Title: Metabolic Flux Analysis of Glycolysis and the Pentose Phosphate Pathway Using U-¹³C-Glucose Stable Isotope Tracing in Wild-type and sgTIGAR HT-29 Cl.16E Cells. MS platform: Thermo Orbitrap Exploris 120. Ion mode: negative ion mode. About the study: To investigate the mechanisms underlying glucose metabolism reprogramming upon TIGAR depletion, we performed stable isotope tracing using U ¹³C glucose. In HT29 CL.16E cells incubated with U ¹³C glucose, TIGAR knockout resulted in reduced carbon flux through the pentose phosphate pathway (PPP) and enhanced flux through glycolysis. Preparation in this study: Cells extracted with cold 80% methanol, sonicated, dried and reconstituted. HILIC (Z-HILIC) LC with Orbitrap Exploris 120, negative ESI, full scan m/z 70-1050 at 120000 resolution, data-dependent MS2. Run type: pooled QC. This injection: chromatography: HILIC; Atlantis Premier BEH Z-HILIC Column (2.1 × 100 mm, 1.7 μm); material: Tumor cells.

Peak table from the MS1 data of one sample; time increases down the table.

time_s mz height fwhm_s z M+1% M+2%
1 119.947 3.0e5 3 - - -
2 123.902 3.7e5 2 - - -
2 132.868 3.7e5 5 - - -
2 134.865 2.9e5 4 - - -
2 125.900 1.7e5 2 - - -
2 103.957 1.2e5 2 - - -
2 143.916 1.7e5 3 - - -
5 215.960 1.5e5 13 - - -
5 187.861 9.8e5 11 1 3 69
5 168.887 5.7e5 11 - - -
5 195.906 3.2e5 11 - - -
5 122.894 3.2e5 11 - - -
5 241.899 2.7e5 11 - - -
5 271.917 1.4e5 11 - - -
5 286.898 1.3e5 12 - - -
6 141.868 7.8e5 11 1 3 66
6 226.932 4.1e5 11 - - -
6 268.942 3.2e5 13 1 9 -
6 230.980 1.4e5 10 - - -
6 214.880 7.0e5 10 1 3 30
6 186.898 4.0e5 11 - - -
6 120.032 2.9e5 5 - - -
6 170.884 1.8e5 11 - - -
6 164.836 1.5e5 13 - - -
7 188.986 1.8e5 12 - - -
7 213.917 1.2e5 10 - - -
7 188.895 1.3e5 10 - - -
8 160.842 5.0e5 12 1 4 -
9 73.030 3.0e5 14 - - -
9 119.947 2.6e5 5 - - -
9 93.021 1.5e5 14 - - -
13 119.947 2.7e5 2 - - -
15 112.052 3.1e5 3 - - -
18 119.947 2.9e5 7 - - -
20 143.916 1.4e5 8 - - -
20 407.296 9.4e5 2 1 27 -
20 611.064 6.0e5 2 - - -
20 661.439 4.5e5 2 1 40 -
20 655.421 4.5e5 2 1 45 -
20 915.599 2.9e5 2 - - -
